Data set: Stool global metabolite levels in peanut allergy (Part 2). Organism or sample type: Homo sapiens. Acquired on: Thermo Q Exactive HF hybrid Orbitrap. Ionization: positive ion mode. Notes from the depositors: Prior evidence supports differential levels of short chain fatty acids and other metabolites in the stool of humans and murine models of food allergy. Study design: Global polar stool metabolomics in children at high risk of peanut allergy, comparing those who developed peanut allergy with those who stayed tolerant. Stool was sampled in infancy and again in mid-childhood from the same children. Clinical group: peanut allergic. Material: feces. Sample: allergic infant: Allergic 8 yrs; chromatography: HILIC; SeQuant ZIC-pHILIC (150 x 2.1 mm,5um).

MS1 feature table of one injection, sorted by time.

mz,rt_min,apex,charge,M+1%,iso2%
187.0538,6.72,3.4e5,-,-,-
180.1232,6.72,3.0e5,-,-,-
111.0446,6.72,1.9e5,-,-,-
243.1220,6.72,1.6e5,-,-,-
203.0919,6.72,1.4e5,-,-,-
228.1342,6.72,1.3e5,-,-,-
284.1340,6.72,1.2e5,-,-,-
113.0601,6.72,1.2e5,-,-,-
238.0718,6.75,4.0e5,-,-,-
114.0667,6.75,2.7e5,-,-,-
157.0612,6.75,2.3e5,-,-,-
189.1317,6.75,2.0e5,-,-,-
297.1432,6.75,1.9e5,-,-,-
251.1742,6.75,1.7e5,-,-,-
129.0664,6.75,1.5e5,-,-,-
236.1134,6.75,1.4e5,-,-,-
159.1019,6.75,1.2e5,-,-,-
198.0766,6.77,4.9e5,-,-,-
257.1506,6.77,4.1e5,-,-,-
231.1349,6.77,2.9e5,-,-,-
307.1637,6.77,2.8e5,-,-,-
312.1456,6.77,2.2e5,-,-,-
167.0820,6.77,2.1e5,-,-,-
339.1909,6.77,2.0e5,-,-,-
163.1333,6.77,1.8e5,-,-,-
170.0926,6.77,1.5e5,-,-,-
203.0486,6.77,1.4e5,-,-,-
367.1604,6.77,1.3e5,-,-,-
145.0862,6.77,1.3e5,-,-,-
325.1747,6.77,1.3e5,-,-,-
320.1980,6.77,1.3e5,-,-,-
276.1796,6.77,1.3e5,-,-,-
311.1615,6.77,1.2e5,-,-,-
241.0822,6.77,1.2e5,-,-,-
306.1544,6.77,1.2e5,-,-,-
260.1139,6.77,1.2e5,-,-,-
313.1504,6.77,1.2e5,-,-,-
178.0726,6.79,7.3e5,-,-,-
218.1027,6.79,6.3e5,-,-,-
330.1741,6.79,5.0e5,-,-,-
135.1018,6.79,4.6e5,-,-,-
208.0643,6.79,4.4e5,-,-,-
145.0497,6.79,3.2e5,-,-,-
247.1088,6.79,3.1e5,-,-,-
100.1127,6.79,3.1e5,-,-,-
203.1032,6.79,2.7e5,-,-,-
258.1336,6.79,2.5e5,-,-,-
408.1634,6.79,2.5e5,-,-,-
147.0478,6.79,2.4e5,-,-,-
272.1127,6.79,2.4e5,-,-,-
296.1112,6.79,2.3e5,-,-,-
244.1554,6.79,2.2e5,-,-,-
227.1116,6.79,2.0e5,-,-,-
145.0975,6.79,1.9e5,-,-,-
214.0911,6.79,1.8e5,-,-,-
184.1085,6.79,1.8e5,-,-,-
255.1601,6.79,1.7e5,-,-,-
183.1060,6.79,1.7e5,-,-,-
325.1771,6.79,1.6e5,-,-,-
204.0874,6.79,1.5e5,-,-,-
241.1545,6.79,1.4e5,-,-,-
238.1193,6.79,1.3e5,-,-,-
212.1284,6.79,1.2e5,-,-,-
283.1646,6.79,1.2e5,-,-,-
342.1557,6.79,1.2e5,-,-,-
335.1299,6.82,7.1e5,1,14,-
254.1015,6.82,5.2e5,-,-,-
242.1027,6.82,4.2e5,-,-,-
203.1113,6.82,3.9e5,-,-,-
229.1192,6.82,3.2e5,-,-,-
216.1342,6.82,3.2e5,-,-,-
219.1346,6.82,3.0e5,-,-,-
213.0986,6.82,2.3e5,-,-,-
260.1119,6.82,2.2e5,-,-,-
283.1189,6.82,2.0e5,-,-,-
191.1068,6.82,1.9e5,-,-,-
271.1299,6.82,1.8e5,-,-,-
238.1284,6.82,1.7e5,-,-,-
237.1229,6.82,1.7e5,-,-,-
476.2362,6.82,1.7e5,-,-,-
181.0611,6.82,1.7e5,-,-,-
168.0150,6.84,6.8e5,-,-,-
169.0610,6.84,6.4e5,-,-,-
275.1397,6.84,6.2e5,-,-,-
257.1488,6.84,5.4e5,-,-,-
158.1179,6.84,4.0e5,-,-,-
330.1772,6.84,3.9e5,-,-,-
243.1331,6.84,3.7e5,-,-,-
143.0816,6.84,3.3e5,-,-,-
177.1122,6.84,3.2e5,-,-,-
227.1284,6.84,2.9e5,-,-,-
229.1542,6.84,2.9e5,-,-,-
262.1273,6.84,2.6e5,-,-,-
225.1240,6.84,2.4e5,-,-,-
348.6773,6.84,2.4e5,-,-,-
206.1389,6.84,2.4e5,-,-,-
326.0377,6.84,2.3e5,-,-,-
269.1481,6.84,2.3e5,-,-,-
276.1817,6.84,2.1e5,-,-,-
367.1883,6.84,2.1e5,-,-,-
139.0180,6.84,2.0e5,-,-,-
271.1275,6.84,2.0e5,-,-,-
185.1108,6.84,2.0e5,-,-,-
74.0972,6.84,2.0e5,-,-,-
179.0818,6.84,1.9e5,-,-,-
245.1494,6.84,1.6e5,-,-,-
141.0052,6.86,6.8e5,-,-,-
175.1080,6.86,5.1e5,-,-,-
214.1080,6.86,5.0e5,-,-,-
638.3264,6.86,4.8e5,1,25,-
186.1127,6.86,4.6e5,-,-,-
253.1281,6.86,4.0e5,-,-,-
247.1067,6.86,3.8e5,-,-,-
100.1126,6.86,3.6e5,-,-,-
231.1337,6.86,3.6e5,-,-,-
186.0873,6.86,3.5e5,-,-,-
243.1350,6.86,3.5e5,-,-,-
195.1130,6.86,2.7e5,-,-,-
259.1278,6.86,2.6e5,-,-,-
295.1641,6.86,2.5e5,-,-,-
197.1000,6.86,2.5e5,-,-,-
354.2841,6.86,2.4e5,-,-,-
214.0708,6.86,2.2e5,-,-,-
206.0445,6.86,2.1e5,-,-,-
89.1080,6.86,2.1e5,-,-,-
221.1024,6.86,2.1e5,-,-,-
141.1083,6.86,2.0e5,-,-,-
311.1597,6.86,1.8e5,-,-,-
316.2113,6.86,1.2e5,-,-,-
217.1179,6.89,7.1e5,-,-,-
300.3377,6.89,5.7e5,-,-,-
141.0457,6.89,4.5e5,-,-,-
205.1186,6.89,3.8e5,-,-,-
228.0987,6.89,3.3e5,-,-,-
271.1657,6.89,3.1e5,-,-,-
141.0891,6.89,3.0e5,-,-,-
262.1295,6.89,2.8e5,-,-,-
141.0225,6.89,2.3e5,-,-,-
194.0813,6.89,2.2e5,-,-,-
96.2210,6.89,2.1e5,-,-,-
140.9457,6.89,1.8e5,-,-,-
273.1440,6.89,1.3e5,-,-,-
330.1531,6.92,7.0e5,-,-,-
234.1343,6.92,7.0e5,-,-,-
254.1031,6.92,6.6e5,-,-,-
236.1843,6.92,5.4e5,-,-,-
216.1348,6.92,5.3e5,-,-,-
485.2261,6.92,4.0e5,-,-,-
227.1033,6.92,4.0e5,-,-,-
320.1957,6.92,3.1e5,-,-,-
213.1233,6.92,3.0e5,-,-,-
141.0427,6.92,2.7e5,-,-,-
294.1546,6.92,2.5e5,-,-,-
244.1288,6.92,2.5e5,-,-,-
141.0279,6.92,2.4e5,-,-,-
478.2274,6.92,2.4e5,-,-,-
486.2315,6.92,2.2e5,-,-,-
209.1286,6.92,2.0e5,-,-,-
253.1195,6.92,1.9e5,-,-,-
77.9414,6.92,1.3e5,-,-,-
107.8774,6.92,1.2e5,-,-,-
208.1330,6.94,7.1e5,-,-,-
204.1235,6.94,6.3e5,-,-,-
197.0927,6.94,6.1e5,-,-,-
201.1236,6.94,3.8e5,-,-,-
283.1168,6.94,3.2e5,-,-,-
208.1185,6.94,3.0e5,-,-,-
324.1915,6.94,3.0e5,-,-,-
272.1488,6.94,2.4e5,-,-,-
81.0450,6.94,2.4e5,-,-,-
367.1849,6.94,2.3e5,-,-,-
411.2198,6.94,1.6e5,-,-,-
290.1135,6.94,1.3e5,-,-,-
141.1269,6.97,6.8e5,-,-,-
208.1338,6.97,6.5e5,-,-,-
141.0411,6.97,3.9e5,-,-,-
142.0384,6.97,3.8e5,-,-,-
262.1116,6.97,3.4e5,-,-,-
485.2312,6.97,3.2e5,-,-,-
297.1449,6.97,3.0e5,-,-,-
123.0555,6.97,2.9e5,-,-,-
300.1558,6.97,2.7e5,-,-,-
107.8736,6.97,2.5e5,-,-,-
141.1693,6.97,2.3e5,-,-,-
249.1593,6.97,1.5e5,-,-,-
70.6896,6.97,1.3e5,-,-,-
86.3585,6.97,1.2e5,-,-,-
341.1699,6.97,1.2e5,-,-,-
114.0553,7.00,6.2e5,-,-,-
186.0877,7.00,5.7e5,-,-,-
140.6696,7.00,5.5e5,-,-,-
141.4640,7.00,5.1e5,-,-,-
274.1296,7.00,5.0e5,-,-,-
141.4338,7.00,3.7e5,-,-,-
140.0709,7.00,3.4e5,-,-,-
189.1239,7.00,3.3e5,-,-,-
276.1431,7.00,3.0e5,-,-,-
166.1635,7.00,1.5e5,-,-,-
229.1548,7.00,1.4e5,-,-,-
245.1860,7.00,1.2e5,-,-,-
77.8226,7.00,1.2e5,-,-,-
144.0809,7.03,7.2e5,-,-,-
286.1272,7.03,6.9e5,1,18,-
230.1018,7.03,6.0e5,-,-,-
165.0778,7.03,5.4e5,-,-,-
175.1104,7.03,5.1e5,-,-,-
156.0770,7.03,4.9e5,-,-,-
207.1133,7.03,4.5e5,-,-,-
141.0923,7.03,4.1e5,-,-,-
231.1343,7.03,4.1e5,-,-,-
107.0496,7.03,3.8e5,-,-,-
483.2037,7.03,3.2e5,-,-,-
140.9627,7.03,3.1e5,-,-,-
155.0817,7.03,3.1e5,-,-,-
141.1310,7.03,2.9e5,-,-,-
140.8356,7.03,1.3e5,-,-,-
77.7657,7.03,1.2e5,-,-,-
286.1296,7.05,6.4e5,1,19,-
118.0656,7.05,6.4e5,-,-,-
167.0830,7.05,5.4e5,-,-,-
308.1105,7.05,5.3e5,-,-,-
481.1893,7.05,4.7e5,1,18,-
115.0869,7.05,4.4e5,-,-,-
140.6995,7.05,3.8e5,-,-,-
476.2325,7.05,3.8e5,-,-,-
91.0546,7.05,2.9e5,-,-,-
141.0384,7.05,2.8e5,-,-,-
120.0572,7.05,1.8e5,-,-,-
141.1042,7.05,1.3e5,-,-,-
86.3518,7.05,1.3e5,-,-,-
159.0477,7.05,1.2e5,-,-,-
339.1549,7.05,1.2e5,-,-,-
166.0489,7.08,7.1e5,-,-,-
141.0059,7.08,6.7e5,-,-,-
147.0653,7.08,6.4e5,-,-,-
303.1271,7.08,5.4e5,-,-,-
149.0598,7.08,5.4e5,-,-,-
131.0494,7.08,5.3e5,-,-,-
135.1019,7.08,4.2e5,-,-,-
267.1190,7.08,3.7e5,-,-,-
141.0989,7.08,3.1e5,-,-,-
232.1546,7.08,2.6e5,-,-,-
184.1183,7.08,2.5e5,-,-,-
269.1494,7.08,2.5e5,-,-,-
86.3536,7.08,2.4e5,-,-,-
323.1969,7.08,2.2e5,-,-,-
121.7724,7.08,2.2e5,-,-,-
107.8669,7.08,2.2e5,-,-,-
96.2146,7.08,2.0e5,-,-,-
72.0815,7.08,1.5e5,-,-,-
77.9350,7.08,1.4e5,-,-,-
323.1605,7.08,1.4e5,-,-,-
138.5498,7.08,1.3e5,-,-,-
277.1035,7.08,1.2e5,-,-,-
186.0949,7.08,1.2e5,-,-,-
355.1530,7.08,1.2e5,-,-,-
410.2154,7.10,6.9e5,-,-,-
295.0651,7.10,4.2e5,-,-,-
166.0506,7.10,3.8e5,-,-,-
286.1413,7.10,3.8e5,-,-,-
227.1033,7.10,3.7e5,-,-,-
216.0867,7.10,3.5e5,-,-,-
133.0319,7.10,3.3e5,-,-,-
226.1189,7.10,2.9e5,-,-,-
220.1329,7.10,2.7e5,-,-,-
237.0878,7.10,2.7e5,-,-,-
166.5960,7.10,2.6e5,-,-,-
223.1075,7.10,2.6e5,-,-,-
107.8684,7.10,2.6e5,-,-,-
444.2000,7.10,2.5e5,-,-,-
118.0866,7.10,2.5e5,-,-,-
166.0091,7.10,2.0e5,-,-,-
324.1929,7.10,1.6e5,-,-,-
70.6871,7.10,1.3e5,-,-,-
117.0548,7.13,6.5e5,-,-,-
274.1272,7.13,5.5e5,-,-,-
268.1165,7.13,5.3e5,-,-,-
263.1679,7.13,4.8e5,-,-,-
227.1273,7.13,3.9e5,-,-,-
236.1843,7.13,3.7e5,-,-,-
207.1125,7.13,3.4e5,-,-,-
223.1531,7.13,3.2e5,-,-,-
244.1189,7.13,3.2e5,-,-,-
183.1060,7.13,3.1e5,-,-,-
177.0660,7.13,2.6e5,-,-,-
190.0866,7.13,2.6e5,-,-,-
245.1383,7.13,2.5e5,-,-,-
253.1184,7.13,2.5e5,-,-,-
245.1123,7.13,2.4e5,-,-,-
213.1237,7.13,2.1e5,-,-,-
253.1540,7.13,2.1e5,-,-,-
329.1703,7.13,2.0e5,-,-,-
249.1602,7.13,1.7e5,-,-,-
267.1215,7.16,4.6e5,-,-,-
200.1022,7.16,2.6e5,-,-,-
337.1598,7.16,2.2e5,-,-,-
312.1507,7.16,2.0e5,-,-,-
276.1427,7.16,1.9e5,-,-,-
282.1347,7.18,5.1e5,-,-,-
205.1187,7.18,4.6e5,-,-,-
114.0666,7.18,4.5e5,-,-,-
481.1922,7.18,3.7e5,-,-,-
273.0830,7.18,3.4e5,-,-,-
209.1173,7.18,3.4e5,-,-,-
286.1383,7.18,2.8e5,-,-,-
237.0858,7.18,2.5e5,-,-,-
308.1119,7.18,2.5e5,-,-,-
233.1126,7.18,2.2e5,-,-,-
251.1311,7.18,1.7e5,-,-,-
200.0543,7.18,1.6e5,-,-,-
282.1323,7.21,6.8e5,-,-,-
99.0446,7.21,5.6e5,-,-,-
144.0658,7.21,3.0e5,-,-,-
232.1544,7.21,2.9e5,-,-,-
101.0601,7.21,2.7e5,-,-,-
267.1327,7.21,2.7e5,-,-,-
212.1400,7.21,2.6e5,-,-,-
283.1645,7.21,2.5e5,-,-,-
214.0907,7.21,2.2e5,-,-,-
163.1331,7.21,2.0e5,-,-,-
195.0762,7.21,1.8e5,-,-,-
317.1692,7.21,1.4e5,-,-,-
180.0692,7.21,1.3e5,-,-,-
354.2836,7.21,1.3e5,-,-,-
118.0689,7.21,1.2e5,-,-,-
195.1231,7.23,4.9e5,-,-,-
117.0551,7.23,4.2e5,-,-,-
227.1285,7.23,3.5e5,-,-,-
233.1141,7.23,2.7e5,-,-,-
273.0850,7.23,2.6e5,-,-,-
212.1109,7.23,2.5e5,-,-,-
213.0988,7.23,2.5e5,-,-,-
255.1330,7.23,2.4e5,-,-,-
198.1130,7.23,2.4e5,-,-,-
335.1584,7.23,2.0e5,-,-,-
300.1432,7.23,1.8e5,-,-,-
239.1018,7.23,1.6e5,-,-,-
236.1127,7.23,1.4e5,-,-,-
477.2364,7.23,1.4e5,-,-,-
236.1280,7.23,1.3e5,-,-,-
200.0921,7.25,7.1e5,-,-,-
154.0727,7.25,7.0e5,-,-,-
336.1538,7.25,5.4e5,-,-,-
190.1077,7.25,4.9e5,-,-,-
184.0608,7.25,4.7e5,-,-,-
202.1079,7.25,3.6e5,-,-,-
246.1457,7.25,3.3e5,-,-,-
174.1493,7.25,3.2e5,-,-,-
297.1512,7.25,3.0e5,-,-,-
243.1348,7.25,2.8e5,-,-,-
283.1662,7.25,2.4e5,-,-,-
191.1066,7.25,2.1e5,-,-,-
116.0709,7.25,2.0e5,-,-,-
170.0813,7.25,1.8e5,-,-,-
256.1187,7.25,1.7e5,-,-,-
209.1180,7.25,1.7e5,-,-,-
243.0977,7.25,1.7e5,-,-,-
347.1945,7.25,1.6e5,-,-,-
250.1086,7.25,1.5e5,-,-,-
195.0772,7.25,1.5e5,-,-,-
335.1615,7.25,1.4e5,-,-,-
256.1401,7.25,1.3e5,-,-,-
137.0746,7.27,5.8e5,-,-,-
336.1566,7.27,5.1e5,-,-,-
240.1227,7.27,3.9e5,-,-,-
201.1240,7.27,3.5e5,-,-,-
137.0181,7.27,2.3e5,-,-,-
169.0612,7.27,1.8e5,-,-,-
249.1599,7.27,1.8e5,-,-,-
223.1083,7.27,1.6e5,-,-,-
218.1393,7.27,1.4e5,-,-,-
639.3397,7.27,1.3e5,-,-,-
303.1436,7.27,1.3e5,-,-,-
202.0711,7.27,1.3e5,-,-,-
112.0510,7.27,1.3e5,-,-,-
247.1657,7.27,1.2e5,-,-,-
224.1286,7.27,1.2e5,-,-,-
219.0977,7.27,1.2e5,-,-,-
259.1300,7.30,3.8e5,-,-,-
217.1188,7.30,3.4e5,-,-,-
138.0190,7.30,2.8e5,-,-,-
205.1188,7.30,2.3e5,-,-,-
260.1119,7.30,2.3e5,-,-,-
199.1082,7.30,2.0e5,-,-,-
204.0870,7.30,2.0e5,-,-,-
225.1243,7.30,1.9e5,-,-,-
228.0987,7.30,1.9e5,-,-,-
167.5793,7.30,1.5e5,-,-,-
278.1587,7.30,1.2e5,-,-,-
192.0869,7.30,1.2e5,-,-,-
104.0712,7.32,4.6e5,-,-,-
259.1277,7.32,3.7e5,-,-,-
230.1030,7.32,3.6e5,-,-,-
237.1602,7.32,3.4e5,-,-,-
157.0612,7.32,3.4e5,-,-,-
231.1348,7.32,2.7e5,-,-,-
227.1380,7.32,2.1e5,-,-,-
114.0555,7.32,2.1e5,-,-,-
200.1281,7.32,2.0e5,-,-,-
279.1430,7.32,1.7e5,-,-,-
